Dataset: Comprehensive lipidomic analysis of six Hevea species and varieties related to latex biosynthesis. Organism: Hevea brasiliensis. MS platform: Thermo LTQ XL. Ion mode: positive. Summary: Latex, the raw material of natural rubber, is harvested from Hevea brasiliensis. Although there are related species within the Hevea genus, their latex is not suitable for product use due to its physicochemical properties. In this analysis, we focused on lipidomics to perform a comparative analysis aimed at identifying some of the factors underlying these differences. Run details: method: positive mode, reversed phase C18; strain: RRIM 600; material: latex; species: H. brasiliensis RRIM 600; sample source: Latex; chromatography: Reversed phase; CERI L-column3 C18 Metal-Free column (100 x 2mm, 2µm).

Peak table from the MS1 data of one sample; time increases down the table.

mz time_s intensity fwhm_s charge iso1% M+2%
1458.4 1754 2.1e4 20 1 103 -
1457.9 1754 2.0e4 24 1 122 -
1421.4 1754 1.8e4 16 1 77 -
1519.9 1754 1.7e4 16 1 127 -
927.2 1754 1.7e4 194 - - -
950.9 1754 7.7e3 28 - - -
1081.3 1754 7.4e3 166 - - -
1003.3 1758 3.5e4 121 1 76 -
1557.4 1758 2.7e4 20 1 97 -
1495.4 1758 2.3e4 24 - - -
1495.9 1758 2.1e4 16 1 90 -
1594.0 1758 2.0e4 16 1 101 -
1556.9 1758 1.9e4 16 1 130 -
1593.5 1758 1.4e4 12 - - -
1396.4 1758 1.2e4 24 - - -
1594.5 1762 2.2e4 16 1 102 -
1533.9 1762 2.0e4 20 - - -
1531.4 1762 1.7e4 20 1 142 -
1432.9 1762 8.3e3 37 - - -
281.1 1762 6.8e3 44 - - -
1431.3 1766 5.7e4 16 1 94 -
1569.5 1766 2.4e4 16 1 83 -
1169.1 1766 1.8e4 20 1 114 -
928.2 1766 1.3e4 145 - - -
716.2 1766 1.1e4 279 - - -
745.3 1766 1.1e4 275 - - -
1063.0 1766 1.1e4 24 - - -
964.9 1766 7.3e3 28 - - -
883.3 1770 3.2e4 254 - - -
1034.9 1770 2.9e4 28 1 66 -
1010.5 1770 1.8e4 440 - - -
1500.9 1770 1.8e4 12 - - -
1461.3 1770 1.3e4 16 1 95 -
684.6 1774 3.7e4 73 - - -
1538.4 1774 1.4e4 16 - - -
1581.4 1774 1.3e4 24 - - -
1538.9 1774 1.3e4 24 - - -
975.3 1774 1.2e4 36 - - -
1129.9 1774 1.0e4 147 - - -
698.2 1774 9.7e3 61 - - -
1499.9 1774 9.1e3 24 - - -
1079.3 1778 1.7e4 222 1 84 -
1095.3 1782 8.2e3 149 - - -
1499.3 1786 2.9e4 24 1 136 -
349.2 1786 7.2e3 100 - - -
1238.1 1790 1.7e4 16 - - -
1259.6 1790 1.3e4 138 - - -
685.6 1790 9.1e3 28 - - -
763.3 1790 7.9e3 121 - - -
219.2 1790 7.3e3 174 - - -
497.2 1794 1.4e4 289 - - -
1247.1 1794 6.7e3 28 1 91 -
1249.2 1798 9.3e3 24 1 72 -
1567.4 1802 1.9e4 24 1 130 -
341.1 1802 8.7e3 69 - - -
697.2 1819 1.8e4 258 - - -
885.3 1819 7.8e3 194 - - -
1011.5 1843 7.8e3 20 - - -
519.2 1855 9.4e3 22 1 42 -
705.6 1858 7.0e3 51 - - -
519.2 1863 8.8e3 3 - - -
468.8 1864 2.5e4 7 - - -
573.9 1864 7.3e3 9 - - -
513.8 1865 1.2e4 7 - - -
408.8 1865 8.3e3 10 - - -
519.2 1868 9.2e3 22 - - -
513.8 1884 1.8e4 7 - - -
330.8 1886 1.5e4 11 - - -
467.8 1886 8.8e3 12 - - -
468.8 1888 8.9e4 11 - - -
404.8 1888 2.7e4 12 - - -
379.0 1888 1.4e4 17 - - -
423.8 1888 8.2e3 12 - - -
481.9 1893 3.5e4 7 - - -
466.8 1893 3.4e4 14 - - -
378.8 1893 1.3e4 12 - - -
1010.5 1893 7.4e3 5 - - -
408.8 1903 4.0e4 7 - - -
355.1 1935 7.1e3 17 - - -
355.1 2006 6.9e3 57 - - -
355.1 2027 6.9e3 53 - - -
